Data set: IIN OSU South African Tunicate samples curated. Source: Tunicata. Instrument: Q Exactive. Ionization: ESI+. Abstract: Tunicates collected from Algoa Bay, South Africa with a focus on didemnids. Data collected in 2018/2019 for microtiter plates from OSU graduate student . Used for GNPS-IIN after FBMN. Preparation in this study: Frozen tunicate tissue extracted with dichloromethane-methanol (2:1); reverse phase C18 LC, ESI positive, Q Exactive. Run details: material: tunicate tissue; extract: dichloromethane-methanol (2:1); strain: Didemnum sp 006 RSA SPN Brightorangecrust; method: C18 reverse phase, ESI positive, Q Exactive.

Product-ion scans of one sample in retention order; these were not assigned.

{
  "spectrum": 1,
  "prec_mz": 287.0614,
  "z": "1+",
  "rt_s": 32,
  "msms": [[87.9770, 100], [113.0208, 4], [140.1431, 3], [171.0138, 2], [178.0869, 3], [222.0733, 6], [255.1704, 12], [287.0612, 53]]
}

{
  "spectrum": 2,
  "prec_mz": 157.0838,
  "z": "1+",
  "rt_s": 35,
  "msms": [[79.0214, 48], [97.0648, 1], [140.1432, 3], [157.0838, 100]]
}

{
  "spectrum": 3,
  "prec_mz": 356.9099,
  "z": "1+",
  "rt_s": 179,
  "msms": [[90.9766, 100], [129.1373, 2], [129.9793, 2], [158.9638, 3], [176.1034, 2], [220.9346, 75], [284.2367, 3], [288.9217, 34]]
}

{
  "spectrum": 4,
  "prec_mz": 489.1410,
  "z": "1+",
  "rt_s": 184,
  "msms": [[84.0812, 3], [86.0965, 100], [151.0311, 3], [179.0258, 2], [458.1003, 11], [489.1423, 11]]
}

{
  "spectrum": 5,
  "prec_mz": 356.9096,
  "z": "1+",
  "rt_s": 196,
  "msms": [[90.9767, 100], [140.1430, 4], [158.9644, 4], [220.9346, 70], [288.9218, 29]]
}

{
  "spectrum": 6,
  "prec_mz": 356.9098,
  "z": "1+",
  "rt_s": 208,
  "msms": [[90.9766, 100], [158.9639, 6], [220.9345, 68], [288.9219, 25]]
}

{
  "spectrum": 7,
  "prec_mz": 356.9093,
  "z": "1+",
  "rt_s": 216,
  "msms": [[90.9767, 100], [158.9636, 3], [220.9346, 82], [288.9218, 32]]
}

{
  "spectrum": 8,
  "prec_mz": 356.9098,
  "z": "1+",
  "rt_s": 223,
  "msms": [[90.9766, 100], [158.9643, 3], [220.9345, 76], [288.9218, 33]]
}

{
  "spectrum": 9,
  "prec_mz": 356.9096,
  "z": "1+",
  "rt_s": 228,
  "msms": [[90.9767, 100], [158.9638, 3], [220.9346, 70], [288.9221, 30]]
}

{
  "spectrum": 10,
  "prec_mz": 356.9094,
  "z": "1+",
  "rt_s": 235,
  "msms": [[90.9766, 100], [158.9641, 5], [220.9346, 78], [268.2629, 7], [288.9215, 29], [339.3355, 2]]
}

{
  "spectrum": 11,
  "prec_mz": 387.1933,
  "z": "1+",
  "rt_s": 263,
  "msms": [[83.0493, 12], [101.0597, 7], [175.0154, 55], [227.0466, 4], [231.0783, 9], [275.0678, 13], [331.1304, 100], [387.1922, 17]]
}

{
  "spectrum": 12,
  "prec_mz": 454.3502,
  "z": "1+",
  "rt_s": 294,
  "msms": [[351.2869, 34], [367.2818, 100], [454.3499, 44]]
}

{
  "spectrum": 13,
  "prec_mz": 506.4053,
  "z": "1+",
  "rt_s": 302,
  "msms": [[86.0965, 3], [104.1069, 100], [132.1018, 18], [506.4051, 93]]
}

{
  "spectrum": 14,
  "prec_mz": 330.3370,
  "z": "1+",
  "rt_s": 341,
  "msms": [[85.1015, 5], [90.9766, 37], [213.0902, 4], [220.9342, 12], [251.0183, 5], [311.1050, 5], [318.1356, 5], [330.3367, 100]]
}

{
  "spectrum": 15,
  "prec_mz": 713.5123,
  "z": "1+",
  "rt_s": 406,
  "msms": [[86.0965, 3], [125.0002, 3], [184.0732, 25], [185.0760, 4], [301.2104, 13], [401.2439, 8], [435.2906, 5], [440.4187, 2], [475.2850, 3], [713.5117, 100]]
}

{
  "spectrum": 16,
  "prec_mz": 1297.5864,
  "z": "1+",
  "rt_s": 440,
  "msms": [[90.0290, 3], [581.6647, 4], [659.2866, 55], [660.2899, 100], [661.2915, 56], [851.1178, 5]]
}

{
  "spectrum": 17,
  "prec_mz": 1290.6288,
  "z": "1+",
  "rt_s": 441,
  "msms": [[83.0493, 3], [147.1170, 5], [239.0474, 3], [337.0233, 17], [393.0872, 13], [469.1158, 8], [525.1791, 35], [559.1607, 3], [581.2426, 78], [637.3051, 100]]
}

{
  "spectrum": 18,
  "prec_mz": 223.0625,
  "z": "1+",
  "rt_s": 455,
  "msms": [[122.4258, 18], [157.6034, 19], [164.0813, 87], [164.1178, 23], [223.0641, 100]]
}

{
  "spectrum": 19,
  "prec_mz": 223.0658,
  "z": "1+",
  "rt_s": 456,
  "msms": [[164.0818, 87], [172.8693, 20], [223.0634, 100]]
}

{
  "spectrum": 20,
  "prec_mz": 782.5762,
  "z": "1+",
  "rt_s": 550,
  "msms": [[86.0966, 17], [124.9998, 5], [146.9818, 16], [184.0734, 100], [577.5197, 4], [599.5022, 10], [723.4906, 8], [782.5710, 12]]
}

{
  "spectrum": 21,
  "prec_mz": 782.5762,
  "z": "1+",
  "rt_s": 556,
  "msms": [[86.0965, 17], [104.1070, 2], [124.9998, 6], [146.9815, 14], [184.0732, 100], [577.5194, 2], [599.4985, 6], [723.4926, 6], [782.5762, 10]]
}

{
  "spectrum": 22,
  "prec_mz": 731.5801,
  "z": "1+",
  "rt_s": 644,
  "msms": [[347.1815, 9], [349.1976, 15], [361.1993, 11], [387.2144, 75], [403.2118, 7], [493.3508, 7], [541.3811, 31], [559.3972, 100], [699.5469, 8], [731.5836, 75]]
}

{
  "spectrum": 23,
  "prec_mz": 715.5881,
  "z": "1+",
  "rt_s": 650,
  "msms": [[315.2695, 4], [388.2057, 6], [389.2108, 6], [487.3800, 4], [505.3904, 6], [517.3850, 8], [543.4019, 100], [683.5583, 4], [697.5739, 17], [715.5886, 79]]
}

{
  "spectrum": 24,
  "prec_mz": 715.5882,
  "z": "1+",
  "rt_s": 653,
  "msms": [[388.2032, 6], [389.2068, 8], [487.3767, 6], [505.3852, 8], [517.3879, 9], [543.4019, 100], [585.4500, 7], [613.4755, 7], [697.5717, 24], [715.5891, 82]]
}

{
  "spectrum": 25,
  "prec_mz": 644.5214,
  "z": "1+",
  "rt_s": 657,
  "msms": [[133.0620, 10], [150.0651, 40], [219.0991, 100], [402.3343, 8], [404.3137, 23], [433.3575, 7], [474.3566, 8], [502.3858, 20], [626.5146, 12], [644.5217, 91]]
}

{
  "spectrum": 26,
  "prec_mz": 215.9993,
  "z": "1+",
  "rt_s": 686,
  "msms": [[87.9771, 100], [169.0925, 2], [173.9887, 70], [216.0016, 4]]
}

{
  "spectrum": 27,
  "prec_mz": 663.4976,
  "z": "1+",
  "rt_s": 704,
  "msms": [[123.8622, 4], [161.1179, 4], [336.9046, 4], [351.2296, 4], [383.1399, 16], [439.2039, 20], [495.2650, 42], [551.3269, 16], [607.3936, 12], [663.4949, 100]]
}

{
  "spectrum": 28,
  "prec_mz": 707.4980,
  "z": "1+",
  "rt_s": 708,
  "msms": [[383.1432, 16], [384.1439, 16], [439.2034, 35], [440.2071, 47], [495.2647, 54], [496.2698, 100], [551.3329, 16], [552.3307, 64], [608.3942, 78], [664.4574, 66]]
}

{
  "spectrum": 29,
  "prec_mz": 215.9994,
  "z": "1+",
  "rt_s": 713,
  "msms": [[87.9771, 100], [143.9256, 2], [173.9886, 59]]
}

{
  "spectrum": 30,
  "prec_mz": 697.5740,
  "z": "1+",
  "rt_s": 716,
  "msms": [[84.0181, 5], [111.1044, 5], [165.0888, 13], [335.1825, 22], [342.0781, 5], [525.3921, 53], [679.5656, 20], [697.5749, 100]]
}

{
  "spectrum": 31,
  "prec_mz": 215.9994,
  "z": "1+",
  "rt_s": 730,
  "msms": [[87.9771, 100], [173.9886, 53], [183.8816, 3]]
}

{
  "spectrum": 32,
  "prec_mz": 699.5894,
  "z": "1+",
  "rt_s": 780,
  "msms": [[271.8782, 3], [273.2019, 3], [280.3334, 3], [335.1825, 22], [403.3559, 3], [501.3863, 5], [527.4060, 100], [667.5605, 4], [681.5788, 12], [699.5904, 53]]
}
